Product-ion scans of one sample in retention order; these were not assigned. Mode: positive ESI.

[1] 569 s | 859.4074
	158.9356 8%
	158.9631 49%
	216.9194 12%
	226.9536 100%
	228.9552 5%
	294.9352 12%
	337.0857 5%
	352.8961 4%
	522.9550 4%
	587.4214 4%
	587.4565 8%
	633.5120 5%
	856.2191 5%
	857.2021 7%
	857.5776 8%
	857.6201 6%
	857.6661 5%
	857.7367 4%

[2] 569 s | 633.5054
	144.9805 1%
	158.9621 7%
	159.9638 2%
	176.0734 1%
	216.9761 1%
	226.9505 18%
	294.9259 2%
	313.2898 2%
	320.2256 2%
	321.2274 3%
	365.1310 1%
	377.2678 2%
	562.4335 1%
	613.3464 1%
	630.3580 1%
	631.4857 9%
	633.5062 100%

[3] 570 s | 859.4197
	158.9113 7%
	158.9663 35%
	166.0737 6%
	184.0671 14%
	184.8922 5%
	216.9172 13%
	226.9526 100%
	228.9466 6%
	270.9630 10%
	284.8918 6%
	290.2018 8%
	294.9364 7%
	324.8555 5%
	334.2169 5%
	587.4781 9%
	634.5089 6%
	661.5353 7%
	855.6017 8%
	856.2158 6%
	856.7445 6%
	857.5753 6%
	857.6463 7%

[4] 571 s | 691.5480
	121.1044 6%
	158.9627 5%
	184.0736 7%
	216.9252 7%
	226.9439 24%
	341.2999 6%
	343.2538 6%
	349.2373 9%
	351.2213 7%
	351.2518 10%
	352.8981 6%
	377.2422 6%
	379.2714 7%
	407.2772 9%
	421.8916 6%
	633.4930 8%
	634.5187 7%
	688.5386 18%
	688.5814 9%
	689.5256 41%
	689.5675 20%
	691.5401 100%

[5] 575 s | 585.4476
	135.0049 4%
	142.9736 3%
	158.9647 10%
	200.9565 4%
	216.9224 6%
	226.9595 7%
	333.1651 3%
	529.3817 10%
	530.3633 3%
	585.4468 100%

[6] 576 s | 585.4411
	135.0027 10%
	158.9688 9%
	176.0604 7%
	177.0034 5%
	177.0690 6%
	186.8904 5%
	203.9651 5%
	212.9984 5%
	216.9229 7%
	226.9514 6%
	244.9782 5%
	378.9950 5%
	511.3782 5%
	512.3839 5%
	583.5257 6%
	585.4453 100%

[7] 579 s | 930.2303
	158.9637 5%
	200.9584 3%
	216.9225 6%
	226.9174 3%
	226.9504 15%
	294.9190 2%
	300.0690 3%
	352.8926 2%
	355.0603 5%
	356.0502 3%
	356.0775 3%
	357.0730 3%
	359.0123 3%
	361.0192 3%
	420.8557 3%
	422.8835 3%
	430.9119 3%
	659.5251 4%
	725.5006 4%
	896.7468 3%
	927.6409 2%
	930.2235 100%

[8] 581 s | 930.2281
	158.9644 7%
	216.9188 5%
	218.9102 4%
	223.0641 4%
	226.9528 21%
	227.9586 3%
	279.1322 3%
	294.9342 3%
	299.0476 4%
	299.0767 3%
	303.0241 4%
	352.8970 3%
	355.0455 3%
	356.0700 5%
	357.0563 3%
	361.0266 3%
	362.9322 2%
	376.0936 3%
	420.8895 4%
	659.5073 3%
	727.5029 3%
	930.2296 100%

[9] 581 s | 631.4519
	158.9586 18%
	177.0112 4%
	226.9468 15%
	301.2185 6%
	563.3101 4%
	563.3572 6%
	563.4630 100%
	564.4015 13%
	564.4658 32%
	565.4636 11%

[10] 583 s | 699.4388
	158.9578 10%
	563.4036 22%
	563.4582 100%
	564.4568 34%
	565.4638 10%

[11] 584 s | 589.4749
	219.0645 6%
	335.2604 4%
	587.4557 6%
	589.4783 100%

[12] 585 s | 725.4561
	158.9648 5%
	589.4802 100%
	590.4075 7%
	590.4798 40%
	591.4775 15%
	685.3074 5%
	685.4363 85%
	686.3327 5%
	686.4346 33%

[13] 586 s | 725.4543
	589.4791 16%
	590.4820 5%
	685.4332 100%
	686.4357 43%
	687.4386 8%

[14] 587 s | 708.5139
	238.1562 5%
	383.1470 5%
	439.1414 8%
	439.2029 20%
	495.2644 79%
	496.2727 30%
	497.2824 5%
	551.2122 9%
	551.3290 100%
	552.3376 45%
	553.3340 6%
	589.4666 13%
	607.2855 9%
	607.3907 83%
	608.3945 40%
	609.4094 5%
	663.3701 5%
	663.4478 36%
	664.3809 6%
	664.4491 29%
	665.4686 14%
	706.5324 5%

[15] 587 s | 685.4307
	615.4902 3%
	616.4946 1%
	685.4302 100%

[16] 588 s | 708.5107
	119.0649 6%
	137.1364 6%
	439.2038 26%
	440.2057 6%
	495.1429 6%
	495.2642 100%
	496.2068 10%
	496.2775 37%
	497.2740 9%
	551.1976 8%
	551.3224 67%
	552.2236 6%
	552.3250 36%
	553.3079 6%
	607.3102 15%
	607.3848 66%
	608.3862 31%
	609.3880 6%
	639.4770 10%
	663.4526 43%
	664.4539 18%
	706.5333 7%

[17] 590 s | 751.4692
	158.9572 7%
	225.0672 4%
	615.3737 7%
	615.4944 100%
	616.4952 50%
	617.4982 12%
	685.4317 20%
	686.4358 11%
	748.5267 5%

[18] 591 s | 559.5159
	226.9462 4%
	559.5116 100%

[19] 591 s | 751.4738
	301.2116 6%
	615.3687 5%
	615.4991 100%
	616.4016 7%
	616.5029 45%
	617.4927 11%
	618.4989 4%
	685.4344 14%
	686.4382 7%

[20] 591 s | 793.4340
	155.0258 7%
	158.9305 11%
	158.9662 100%
	184.0807 7%
	226.9487 53%
	240.0828 6%
	241.0591 6%
	289.2083 6%
	537.2896 6%
	551.3331 7%
	552.3264 6%
	589.3491 6%
	589.3828 9%
	589.4791 33%
	590.4105 9%
	590.4852 16%
	591.4898 7%
	615.4995 6%
	616.4703 7%
	789.5992 7%
	790.5798 9%
	791.5768 10%

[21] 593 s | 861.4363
	158.9632 44%
	198.1177 10%
	226.8943 7%
	226.9492 100%
	227.9500 9%
	589.4659 5%
	857.5802 4%

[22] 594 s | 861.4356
	147.0849 4%
	158.9228 5%
	158.9639 57%
	198.1271 6%
	226.9514 100%
	227.9604 9%
	294.9388 15%
	727.5214 5%
	857.6077 6%

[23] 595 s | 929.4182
	158.9660 44%
	182.8960 5%
	216.9257 6%
	226.9528 100%
	227.9538 18%
	294.9280 11%
	590.4892 4%
	675.3049 4%
	727.4932 4%
	794.5740 5%
	927.6936 11%

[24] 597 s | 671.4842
	134.9918 8%
	301.2114 6%
	313.1928 6%
	533.4595 5%
	603.2908 5%
	603.3901 10%
	603.4948 100%
	604.4479 12%
	604.4990 40%
	605.5198 12%
	615.4955 5%
	669.3104 5%

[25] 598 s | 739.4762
	301.2108 17%
	327.2229 7%
	328.2320 5%
	589.4661 5%
	603.4048 9%
	603.4971 100%
	604.4265 5%
	604.5035 42%
	605.4925 9%
	615.4991 7%
	616.4317 5%

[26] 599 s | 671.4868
	603.3065 5%
	603.4921 100%
	604.4998 48%
	605.4847 12%
	669.6135 5%

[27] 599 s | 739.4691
	158.9640 7%
	301.1925 7%
	301.2200 10%
	327.2231 12%
	328.2276 4%
	401.2599 4%
	603.4056 18%
	603.4937 100%
	604.4998 39%
	605.4982 10%
	615.4899 9%
	616.4749 5%

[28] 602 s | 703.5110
	115.0429 13%
	155.0309 36%
	158.9602 18%
	226.9517 100%
	239.2310 12%
	313.2684 12%
	335.2176 8%
	425.2854 7%
	427.2811 7%
	447.2701 11%
	449.2848 49%
	450.2773 8%
	475.2495 7%
	549.4165 8%
	549.4925 21%
	551.5023 12%
	571.4030 8%
	571.4671 22%
	572.4733 10%
	573.4344 7%
	589.4754 7%
	703.5110 79%

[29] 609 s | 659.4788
	589.4799 17%
	591.3398 4%
	591.4908 100%
	592.4971 29%
	593.5109 6%

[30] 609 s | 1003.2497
	158.9560 9%
	216.9222 8%
	226.9495 75%
	239.0965 6%
	285.0038 6%
	294.9371 12%
	296.9916 6%
	299.0608 6%
	300.0518 9%
	341.0226 6%
	355.0602 9%
	356.0627 11%
	357.0587 5%
	359.0291 8%
	360.0187 5%
	361.0294 7%
	362.9189 9%
	372.0954 9%
	373.0664 8%
	429.0890 7%
	437.1725 5%
	1003.2440 100%

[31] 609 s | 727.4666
	158.9671 11%
	589.4723 9%
	590.4541 4%
	591.4949 100%
	592.4937 54%
	593.4895 12%
	685.4355 34%
	686.4353 18%
	687.4152 4%
	725.5056 5%

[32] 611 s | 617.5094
	540.0051 5%
	615.6248 4%
	617.5131 100%

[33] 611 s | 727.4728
	134.9995 9%
	158.9633 6%
	591.3642 4%
	591.4977 100%
	592.4949 60%
	593.4886 7%
	685.4312 33%
	686.4055 13%
	686.4403 18%
	687.4277 5%
	688.4467 6%

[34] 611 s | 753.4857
	158.9611 5%
	617.5103 100%
	618.4366 5%
	618.5072 31%
	619.4947 11%

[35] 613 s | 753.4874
	158.9657 10%
	179.0197 4%
	617.5106 100%
	618.5172 58%
	619.4741 9%
	619.5229 20%
	620.4767 5%
	718.5365 4%
	751.5448 7%

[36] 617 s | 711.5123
	327.2360 5%
	643.3931 5%
	643.5271 100%
	644.4200 7%
	644.5275 31%
	645.4693 5%
	645.5231 11%

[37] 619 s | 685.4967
	617.5068 100%
	618.5114 34%
	619.5156 11%

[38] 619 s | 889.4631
	158.8775 6%
	158.9655 55%
	226.9520 100%
	227.9559 7%
	228.9583 5%
	239.0791 5%
	294.9174 6%
	294.9443 13%
	617.5090 10%
	885.6729 7%
	886.6677 9%
	887.5612 5%
	887.6476 9%

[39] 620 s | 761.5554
	143.0728 5%
	184.0757 4%
	211.0588 100%
	212.0624 8%
	213.0831 4%
	239.2370 4%
	505.2674 7%
	505.3162 17%
	551.4855 5%
	591.5040 6%
	592.4970 5%
	617.5078 4%
	758.5955 4%
	759.5135 5%
	759.5620 7%
	761.5484 46%

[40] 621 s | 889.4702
	158.9640 47%
	226.8855 5%
	226.9505 100%
	227.9570 5%
	228.9537 4%
	294.9383 14%
	887.6727 5%
	887.7572 6%

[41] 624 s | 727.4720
	199.9696 6%
	216.9293 6%
	293.1488 6%
	387.2263 6%
	500.3497 6%
	591.4952 100%
	592.4816 20%
	593.3798 6%
	593.4978 8%
	643.4839 6%
	685.4286 35%
	686.4351 21%
	725.6782 6%

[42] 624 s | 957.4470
	158.9642 61%
	226.9509 100%
	294.9384 14%

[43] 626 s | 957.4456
	158.9665 41%
	226.9512 100%
	227.9520 7%
	294.9147 6%
	294.9402 10%
	362.9102 4%

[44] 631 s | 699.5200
	158.9660 26%
	226.9520 43%
	294.9413 14%
	430.9073 6%
	631.5244 100%
	632.4208 7%
	632.5417 33%
	633.4787 14%
	633.5234 10%

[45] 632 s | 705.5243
	95.0865 10%
	115.0398 14%
	155.0306 52%
	158.9668 6%
	200.9519 4%
	226.9500 18%
	239.2419 11%
	427.2682 7%
	427.3068 18%
	428.3013 4%
	449.2882 36%
	450.2608 7%
	450.2866 8%
	451.2969 8%
	551.5079 27%
	552.5022 11%
	553.5168 4%
	573.4748 23%
	574.4388 4%
	574.4912 9%
	575.4984 5%
	705.5270 100%

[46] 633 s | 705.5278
	95.0892 8%
	115.0402 15%
	154.9880 6%
	155.0316 47%
	158.9663 14%
	200.9516 5%
	226.9466 31%
	239.2316 7%
	362.9169 5%
	427.2998 22%
	447.3094 7%
	449.2172 6%
	449.2852 36%
	450.2780 9%
	551.4340 5%
	551.5057 29%
	552.4993 12%
	573.4267 9%
	573.4818 22%
	574.4835 12%
	703.5463 5%
	705.5280 100%

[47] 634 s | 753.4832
	158.9628 9%
	617.3147 4%
	617.3993 7%
	617.5073 100%
	618.5154 40%
	619.5196 10%
	709.3764 69%
	710.2636 5%
	710.3905 35%
	711.2403 5%
	711.3848 54%
	712.3573 20%
	713.3820 6%
	750.4158 7%

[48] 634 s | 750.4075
	158.9664 7%
	197.0719 4%
	226.9450 5%
	617.4017 5%
	617.5044 67%
	618.5087 15%
	709.3828 100%
	710.2681 4%
	710.3746 43%
	711.2606 4%
	711.3787 34%
	712.3792 18%
	747.5259 4%
	747.5685 6%

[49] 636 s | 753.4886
	158.9682 6%
	216.9141 5%
	219.0320 5%
	226.9486 6%
	301.2122 5%
	329.2424 5%
	617.5050 100%
	618.3944 4%
	618.5099 49%
	619.5106 11%
	709.2311 5%
	709.3074 18%
	709.3782 54%
	710.2689 6%
	710.3868 39%
	711.2266 5%
	711.2813 6%
	711.3762 55%
	712.3119 5%
	712.3783 20%
	713.3834 11%
	751.4000 7%

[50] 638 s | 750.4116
	157.1635 5%
	158.9663 7%
	197.0778 7%
	226.9254 5%
	226.9534 13%
	270.9692 6%
	493.3157 7%
	617.5098 100%
	618.4496 6%
	618.5162 18%
	619.5217 5%
	709.3036 9%
	709.3664 31%
	710.2528 6%
	710.3843 31%
	711.2701 5%
	711.3176 12%
	711.3826 17%
	712.3903 6%
	746.5623 7%
	747.5823 13%
	750.4158 6%

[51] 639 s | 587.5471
	135.0122 4%
	188.9909 4%
	200.9363 5%
	226.9512 4%
	542.0609 4%
	587.5470 100%

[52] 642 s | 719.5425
	101.0591 6%
	129.0557 7%
	134.9916 7%
	158.9616 13%
	169.0466 35%
	174.9670 6%
	226.9455 32%
	296.2799 7%
	441.2559 6%
	441.3118 6%
	442.3166 7%
	461.3319 6%
	463.3033 49%
	464.2835 13%
	551.4144 7%
	551.5132 15%
	552.4555 6%
	552.4962 15%
	573.4800 12%
	574.4874 6%
	717.5658 13%
	719.5495 100%

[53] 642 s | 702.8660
	158.9648 22%
	226.9505 100%
	228.9596 5%
	294.9372 11%
	335.1861 5%
	362.9218 5%
	449.2881 5%
	450.3118 4%
	631.5098 8%
	632.5262 13%
	633.5311 6%

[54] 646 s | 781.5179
	128.1191 5%
	146.9838 7%
	158.9645 15%
	183.0552 5%
	184.0744 4%
	226.9613 6%
	227.0925 5%
	233.1217 4%
	301.2174 4%
	527.3193 6%
	573.4335 5%
	643.2938 6%
	643.5138 5%
	645.5406 100%
	646.4371 12%
	646.5473 56%
	647.5400 22%

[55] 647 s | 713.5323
	645.4222 5%
	645.5425 100%
	646.5443 39%
	647.4852 5%
	647.5493 12%

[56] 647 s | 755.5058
	135.0060 5%
	156.9867 4%
	158.9653 16%
	617.5135 15%
	619.5252 100%
	620.5287 37%
	621.5208 9%
	711.3464 6%

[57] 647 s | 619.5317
	125.9923 30%
	158.9533 21%
	274.9311 20%
	331.8963 16%
	346.9929 16%
	351.9648 19%
	393.9714 21%
	413.9763 19%
	415.9609 23%
	476.0023 27%
	477.9863 60%
	539.9399 18%
	540.0105 100%
	540.9874 25%
	557.9961 43%
	558.9506 16%
	591.3939 18%
	619.5276 72%

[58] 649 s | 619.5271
	309.9540 17%
	311.9480 19%
	331.9394 22%
	341.3081 14%
	393.9737 17%
	415.9716 15%
	416.9869 19%
	418.3435 17%
	477.9867 16%
	540.0172 44%
	558.0099 26%
	617.4365 16%
	617.4935 17%
	619.5283 100%

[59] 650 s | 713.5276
	645.5390 100%
	646.5382 43%
	647.5466 11%

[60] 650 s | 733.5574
	97.1022 5%
	143.0692 8%
	156.1898 5%
	183.0619 53%
	184.0602 7%
	239.2307 5%
	365.1786 6%
	365.2092 6%
	449.2904 6%
	455.3362 16%
	477.3197 40%
	478.3148 14%
	479.2748 5%
	552.5143 5%
	573.4885 6%
	646.5595 6%
	673.4938 5%
	730.5353 5%
	731.5132 10%
	731.5856 6%
	731.7081 5%
	733.5493 100%

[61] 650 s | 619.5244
	250.9164 24%
	274.9213 23%
	331.9354 25%
	333.9030 21%
	351.9523 21%
	393.9753 47%
	413.9714 23%
	415.9758 31%
	455.9879 21%
	477.9924 54%
	539.9841 100%
	558.0197 43%
	619.5161 92%

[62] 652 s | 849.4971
	130.9715 6%
	158.8389 6%
	158.9630 100%
	213.0055 6%
	226.9499 62%
	227.9486 6%
	230.9825 5%
	645.5428 39%
	646.5250 16%
	647.5464 10%
	779.5931 6%
	780.5259 6%
	846.6373 6%
	846.7580 5%
	847.6044 14%

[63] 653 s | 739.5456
	151.8941 5%
	158.9728 11%
	174.9363 6%
	181.0797 5%
	224.9963 5%
	265.2606 6%
	327.2119 6%
	397.0085 5%
	486.3293 8%
	606.3412 5%
	671.4784 22%
	671.5620 100%
	672.4435 6%
	672.4989 8%
	672.5466 50%
	673.4863 7%
	673.5702 22%
	691.4717 6%
	735.5720 8%

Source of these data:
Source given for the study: animalia
MS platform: maXis
Preparation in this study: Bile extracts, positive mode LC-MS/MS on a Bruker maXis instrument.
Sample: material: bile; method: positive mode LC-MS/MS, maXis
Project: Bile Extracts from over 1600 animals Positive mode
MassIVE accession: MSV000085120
